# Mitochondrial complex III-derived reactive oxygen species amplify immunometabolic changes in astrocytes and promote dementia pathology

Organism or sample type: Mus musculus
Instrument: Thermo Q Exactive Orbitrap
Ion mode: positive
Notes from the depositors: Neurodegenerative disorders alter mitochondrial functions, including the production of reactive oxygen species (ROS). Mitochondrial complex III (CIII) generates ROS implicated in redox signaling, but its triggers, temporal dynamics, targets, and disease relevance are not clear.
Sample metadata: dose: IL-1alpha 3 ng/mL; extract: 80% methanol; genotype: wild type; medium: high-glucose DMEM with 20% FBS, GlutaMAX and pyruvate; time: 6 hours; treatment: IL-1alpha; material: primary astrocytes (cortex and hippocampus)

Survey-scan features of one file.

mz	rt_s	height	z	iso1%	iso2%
222.007	333	3.6e4	-	-	-
276.180	334	2.8e5	1	17	-
115.086	334	9.2e4	-	-	-
99.074	334	4.1e4	-	-	-
236.095	336	7.2e4	-	-	-
114.060	336	5.1e4	-	-	-
286.996	338	5.8e4	-	-	-
326.207	340	3.5e4	-	-	-
84.057	341	4.2e4	-	-	-
170.117	342	1.4e5	-	-	-
114.063	342	1.1e5	-	-	-
176.037	342	3.6e4	-	-	-
246.181	342	3.4e4	-	-	-
152.022	343	1.8e5	-	-	-
177.074	343	1.8e5	-	-	-
188.128	343	9.7e4	-	-	-
148.042	343	7.6e4	-	-	-
278.059	343	6.7e4	-	-	-
116.082	343	5.1e4	-	-	-
255.093	343	4.3e4	-	-	-
203.006	343	4.0e4	-	-	-
115.063	345	3.5e5	1	6	-
237.083	345	1.1e5	-	-	-
249.106	345	8.5e4	-	-	-
228.122	345	5.4e4	-	-	-
155.092	345	3.7e4	-	-	-
265.106	346	3.1e4	-	-	-
114.071	347	1.1e5	-	-	-
231.145	347	7.3e4	-	-	-
165.044	350	5.8e4	-	-	-
166.072	350	5.6e4	-	-	-
330.165	350	5.0e4	-	-	-
192.101	350	3.9e4	-	-	-
197.128	351	9.9e4	-	-	-
165.044	351	5.6e4	-	-	-
281.031	352	3.5e4	-	-	-
181.031	354	9.2e4	-	-	-
371.999	354	3.7e4	-	-	-
330.973	355	8.9e4	-	-	-
308.007	355	6.7e4	-	-	-
248.004	355	6.1e4	-	-	-
210.079	355	5.3e4	-	-	-
412.976	355	5.0e4	-	-	-
329.989	355	4.2e4	-	-	-
268.132	355	3.4e4	-	-	-
352.967	355	3.2e4	-	-	-
225.020	356	1.3e5	-	-	-
264.017	356	8.2e4	-	-	-
432.008	356	5.3e4	-	-	-
267.031	356	4.8e4	-	-	-
84.057	356	4.1e4	-	-	-
329.006	358	1.5e5	1	19	-
308.025	358	4.7e4	-	-	-
104.992	359	1.4e5	-	-	-
199.041	359	1.1e5	-	-	-
288.030	359	7.8e4	-	-	-
313.000	359	6.8e4	1	28	-
249.001	359	6.6e4	-	-	-
263.027	359	4.3e4	-	-	-
240.120	359	4.1e4	-	-	-
243.983	359	3.4e4	-	-	-
269.010	360	5.6e4	-	-	-
307.029	360	4.3e4	-	-	-
225.038	362	7.2e4	-	-	-
262.977	362	6.4e4	-	-	-
347.004	362	5.3e4	-	-	-
206.067	362	4.0e4	-	-	-
218.147	362	3.9e4	-	-	-
350.018	363	7.2e4	-	-	-
226.082	363	3.8e4	-	-	-
200.042	363	3.5e4	-	-	-
306.028	364	1.5e5	-	-	-
241.154	365	2.0e5	1	12	-
227.018	365	4.0e4	-	-	-
118.082	365	3.7e4	-	-	-
165.045	367	7.0e4	-	-	-
207.028	367	7.0e4	-	-	-
247.053	367	5.0e4	-	-	-
121.039	367	3.3e4	-	-	-
219.071	367	3.1e4	-	-	-
139.050	368	1.1e5	-	-	-
118.082	368	4.3e4	-	-	-
118.090	368	4.2e4	-	-	-
167.091	369	1.1e5	-	-	-
175.045	371	2.6e5	1	12	14
216.071	371	2.1e5	1	13	14
208.025	371	9.8e4	-	-	-
117.113	371	8.2e4	-	-	-
184.118	371	3.9e4	-	-	-
223.041	372	2.5e5	-	-	-
249.081	372	1.5e5	-	-	-
197.027	372	6.9e4	-	-	-
271.063	372	6.2e4	-	-	-
348.038	373	1.0e5	-	-	-
183.028	373	4.3e4	-	-	-
293.046	373	3.5e4	-	-	-
311.020	375	6.1e4	-	-	-
206.087	376	3.8e4	-	-	-
165.045	377	8.3e4	-	-	-
224.042	377	5.5e4	-	-	-
267.049	377	3.2e4	-	-	-
127.123	378	1.1e5	-	-	-
175.001	380	1.4e5	-	-	-
195.099	380	1.3e5	-	-	-
260.062	380	5.1e4	-	-	-
138.043	380	5.1e4	-	-	-
178.072	381	3.1e4	-	-	-
200.054	382	2.4e5	1	7	-
186.054	384	1.7e5	-	-	-
244.026	384	8.1e4	1	28	-
201.039	384	7.0e4	-	-	-
548.290	384	3.7e4	-	-	-
326.035	384	3.6e4	-	-	-
263.032	384	3.5e4	-	-	-
350.029	384	3.3e4	-	-	-
244.089	385	2.2e5	1	13	15
223.052	385	1.1e5	1	20	28
183.022	385	6.3e4	-	-	-
146.019	385	5.9e4	-	-	-
351.010	385	5.0e4	-	-	-
307.021	385	4.2e4	-	-	-
279.068	385	3.2e4	-	-	-
202.067	386	9.6e4	-	-	-
325.033	386	9.4e4	-	-	-
242.047	386	7.2e4	-	-	-
332.005	386	6.4e4	1	32	30
330.026	386	5.9e4	1	37	-
265.062	386	5.6e4	-	-	-
143.030	386	5.2e4	-	-	-
283.022	386	5.0e4	-	-	-
451.014	386	4.6e4	-	-	-
288.016	386	4.2e4	-	-	-
165.062	386	4.1e4	-	-	-
83.021	386	3.8e4	-	-	-
286.036	386	3.8e4	-	-	-
262.988	386	3.4e4	-	-	-
241.018	386	3.4e4	-	-	-
102.066	387	5.7e4	-	-	-
220.044	387	5.0e4	-	-	-
369.023	387	3.1e4	-	-	-
367.044	389	3.3e4	-	-	-
178.086	390	1.7e5	-	-	-
118.089	390	7.0e4	-	-	-
389.015	390	5.2e4	-	-	-
298.020	393	3.8e4	-	-	-
330.090	394	8.5e4	-	-	-
298.070	394	3.1e4	-	-	-
210.100	395	3.1e5	-	-	-
112.050	395	1.7e5	-	-	-
228.097	395	8.0e4	-	-	-
238.011	395	5.1e4	-	-	-
118.090	395	4.3e4	-	-	-
184.065	395	4.3e4	-	-	-
317.065	395	3.8e4	-	-	-
352.061	396	2.0e5	1	21	-
202.155	396	1.6e5	-	-	-
308.108	396	7.8e4	-	-	-
412.069	396	6.5e4	-	-	-
494.072	396	6.0e4	-	-	-
120.102	396	5.2e4	-	-	-
513.105	396	4.5e4	-	-	-
135.055	396	3.1e4	-	-	-
457.118	398	1.0e5	-	-	-
286.150	398	1.0e5	-	-	-
266.052	398	3.4e4	-	-	-
413.071	398	3.2e4	-	-	-
103.054	399	3.3e5	-	-	-
589.459	399	6.9e4	1	41	-
181.014	399	3.9e4	-	-	-
495.074	399	3.7e4	-	-	-
292.077	399	3.5e4	-	-	-
184.073	399	3.3e4	-	-	-
327.007	399	3.1e4	-	-	-
307.113	399	3.1e4	-	-	-
504.264	400	7.7e4	-	-	-
158.165	400	7.1e4	-	-	-
375.115	400	6.9e4	-	-	-
119.068	400	6.8e4	-	-	-
183.113	400	6.6e4	-	-	-
286.089	400	5.4e4	-	-	-
349.040	400	4.5e4	-	-	-
129.102	400	4.3e4	-	-	-
226.022	400	4.1e4	-	-	-
129.066	400	4.0e4	-	-	-
126.128	400	3.8e4	-	-	-
117.113	401	1.4e5	-	-	-
161.107	401	5.2e4	-	-	-
397.110	401	4.7e4	-	-	-
473.124	401	4.6e4	-	-	-
546.174	401	4.5e4	-	-	-
618.213	401	4.2e4	-	-	-
141.066	401	4.0e4	-	-	-
286.032	401	3.6e4	-	-	-
131.049	403	3.0e5	1	12	-
416.142	403	2.9e5	1	29	14
234.076	403	2.8e5	-	-	-
250.050	403	1.6e5	-	-	-
270.108	403	1.2e5	-	-	-
107.049	403	1.1e5	-	-	-
727.242	403	9.9e4	1	73	-
121.078	403	9.4e4	-	-	-
91.054	403	9.2e4	-	-	-
77.038	403	8.8e4	-	-	-
327.058	403	8.5e4	-	-	-
308.097	403	8.3e4	-	-	-
328.098	403	7.9e4	-	-	-
266.087	403	7.7e4	-	-	-
540.686	403	7.5e4	-	-	-
451.110	403	7.0e4	-	-	-
270.147	403	6.1e4	-	-	-
158.081	403	5.8e4	-	-	-
414.098	403	5.3e4	-	-	-
870.338	403	5.3e4	1	84	-
288.119	403	5.1e4	-	-	-
251.076	403	5.0e4	-	-	-
519.107	403	4.1e4	-	-	-
79.054	403	3.7e4	-	-	-
156.102	403	3.5e4	-	-	-
540.195	404	3.0e5	1	34	18
562.176	404	1.3e5	1	39	-
311.134	404	1.3e5	-	-	-
530.197	404	8.9e4	2	48	-
435.673	404	8.5e4	2	48	-
148.075	404	8.1e4	-	-	-
370.109	404	7.5e4	-	-	-
353.133	404	7.0e4	-	-	-
473.093	404	6.3e4	-	-	-
622.185	404	5.9e4	1	60	-
471.145	404	5.5e4	-	-	-
541.687	404	4.9e4	2	109	-
119.073	404	4.7e4	-	-	-
121.065	404	4.5e4	-	-	-
172.075	404	4.2e4	-	-	-
467.171	404	4.1e4	-	-	-
391.082	404	3.9e4	-	-	-
517.127	404	3.8e4	-	-	-
453.095	404	3.6e4	-	-	-
104.061	404	3.4e4	-	-	-
474.095	404	3.4e4	-	-	-
166.076	405	2.7e5	-	-	-
270.058	405	2.7e5	1	21	-
166.097	405	1.6e5	-	-	-
435.136	405	8.4e4	-	-	-
120.075	405	7.9e4	-	-	-
529.197	405	7.1e4	2	101	-
416.078	405	5.2e4	-	-	-
399.142	405	3.3e4	-	-	-
84.057	406	5.8e4	-	-	-
166.106	406	5.2e4	-	-	-
172.152	406	4.9e4	-	-	-
458.121	406	4.0e4	-	-	-
139.086	406	3.5e4	-	-	-
161.117	406	3.5e4	-	-	-
368.085	406	3.4e4	-	-	-
156.138	406	3.1e4	-	-	-
76.076	407	2.8e5	-	-	-
245.149	407	8.4e4	-	-	-
185.165	407	5.8e4	-	-	-
251.036	409	6.0e4	-	-	-
272.055	409	4.7e4	-	-	-
215.138	409	4.6e4	-	-	-
94.546	409	3.1e4	-	-	-
118.122	410	2.9e5	1	11	-
148.097	410	2.0e5	-	-	-
484.228	410	1.9e5	1	41	-
506.211	410	1.0e5	-	-	-
317.098	410	4.4e4	-	-	-
147.076	410	4.2e4	-	-	-
241.227	410	3.7e4	-	-	-
528.192	410	3.6e4	-	-	-
72.081	410	3.3e4	-	-	-
132.095	411	3.3e5	-	-	-
204.112	411	2.9e5	-	-	-
234.022	411	1.9e5	-	-	-
133.099	411	1.4e5	-	-	-
204.108	411	1.0e5	-	-	-
152.070	411	7.6e4	-	-	-
132.987	411	7.5e4	-	-	-
164.070	411	7.1e4	-	-	-
337.036	411	4.6e4	-	-	-
142.948	411	3.3e4	-	-	-
231.123	411	3.2e4	-	-	-
379.170	412	2.8e5	1	31	-
360.176	412	2.3e5	1	30	-
205.120	412	1.3e5	-	-	-
165.043	412	8.0e4	-	-	-
193.045	412	6.6e4	-	-	-
293.046	412	6.0e4	-	-	-
401.152	412	6.0e4	-	-	-
346.071	412	5.8e4	-	-	-
151.086	412	3.3e4	-	-	-
450.244	414	3.3e5	1	34	-
382.158	414	1.4e5	1	24	-
472.226	414	1.4e5	-	-	-
305.095	414	1.1e5	-	-	-
494.208	414	9.1e4	-	-	-
234.071	414	4.7e4	-	-	-
169.133	414	4.1e4	-	-	-
169.096	414	3.7e4	-	-	-
277.150	415	1.7e5	-	-	-
165.044	415	1.1e5	-	-	-
160.096	415	9.1e4	-	-	-
194.084	415	6.5e4	-	-	-
258.119	415	6.2e4	-	-	-
554.216	415	4.8e4	-	-	-
399.202	415	4.3e4	-	-	-
367.705	415	4.2e4	-	-	-
144.138	415	3.5e4	-	-	-
226.104	416	2.2e5	-	-	-
190.107	416	9.7e4	-	-	-
444.236	416	6.6e4	-	-	-
444.737	416	6.5e4	2	74	-
127.123	416	5.6e4	-	-	-
439.730	416	5.4e4	-	-	-
625.289	416	5.4e4	1	41	-
438.242	417	2.8e5	1	34	15
175.118	417	2.7e5	-	-	-
205.120	417	1.5e5	-	-	-
85.028	417	1.1e5	-	-	-
520.232	417	9.1e4	1	45	-
145.049	417	8.5e4	-	-	-
349.176	417	8.3e4	-	-	-
498.250	417	5.9e4	-	-	-
337.108	417	4.8e4	-	-	-
734.401	417	4.8e4	-	-	-
361.697	417	4.4e4	-	-	-
306.180	417	4.1e4	-	-	-
170.081	417	4.0e4	-	-	-
629.343	417	3.7e4	-	-	-
460.223	418	1.6e5	1	40	-
236.124	418	1.6e5	-	-	-
591.305	418	1.3e5	1	55	-
438.228	418	1.1e5	-	-	-
382.210	418	1.0e5	2	75	-
516.260	418	1.0e5	1	53	32
700.418	418	1.0e5	1	54	-
427.244	418	9.7e4	-	-	-
427.746	418	9.5e4	2	74	-
191.048	418	8.6e4	-	-	-
153.090	418	7.4e4	-	-	-
405.124	418	7.0e4	-	-	-
207.130	418	5.3e4	-	-	-
87.093	418	5.3e4	-	-	-
172.169	418	5.0e4	-	-	-
569.323	418	4.4e4	-	-	-
75.031	418	4.3e4	-	-	-
806.566	418	4.2e4	-	-	-
176.065	420	2.3e5	-	-	-
147.112	420	1.4e5	-	-	-
438.730	420	1.3e5	2	77	-
350.712	420	9.6e4	2	56	-
403.177	420	9.3e4	-	-	-
232.102	420	6.5e4	-	-	-
305.678	420	6.0e4	-	-	-
307.146	420	6.0e4	-	-	-
455.221	420	5.9e4	2	88	-
285.164	420	5.4e4	-	-	-
518.239	420	4.8e4	-	-	-
365.158	420	4.0e4	-	-	-
348.173	421	3.4e5	-	-	-
118.081	421	2.1e5	-	-	-
202.118	421	1.1e5	-	-	-
328.189	421	9.3e4	-	-	-
427.177	421	8.2e4	-	-	-
350.171	421	4.7e4	-	-	-
273.129	421	3.7e4	-	-	-
275.115	421	3.5e4	-	-	-
280.075	421	3.4e4	-	-	-
213.098	422	6.9e4	-	-	-
812.610	422	4.5e4	-	-	-
334.050	422	4.3e4	-	-	-
448.174	422	4.1e4	-	-	-
279.105	422	3.6e4	-	-	-
140.107	423	5.5e4	-	-	-
750.541	423	4.3e4	-	-	-
84.057	423	4.2e4	-	-	-
334.100	423	3.4e4	-	-	-
104.107	424	1.4e5	-	-	-
321.201	424	7.1e4	-	-	-
238.071	424	5.3e4	-	-	-
206.087	424	5.2e4	-	-	-
249.081	424	4.6e4	-	-	-
279.025	424	3.9e4	-	-	-
118.093	426	1.5e5	-	-	-
223.165	426	1.4e5	-	-	-
460.238	426	5.7e4	-	-	-
192.065	426	4.5e4	-	-	-
174.112	426	3.7e4	-	-	-
251.036	426	3.1e4	-	-	-
119.083	427	2.9e5	-	-	-
156.042	427	2.0e5	-	-	-
177.136	427	9.2e4	-	-	-
241.103	427	8.0e4	-	-	-
192.101	427	5.0e4	-	-	-
209.092	428	2.2e5	1	13	-
235.165	428	1.7e5	-	-	-
184.096	428	7.1e4	-	-	-
302.108	428	7.1e4	-	-	-
295.115	428	4.3e4	-	-	-
327.007	428	3.9e4	-	-	-
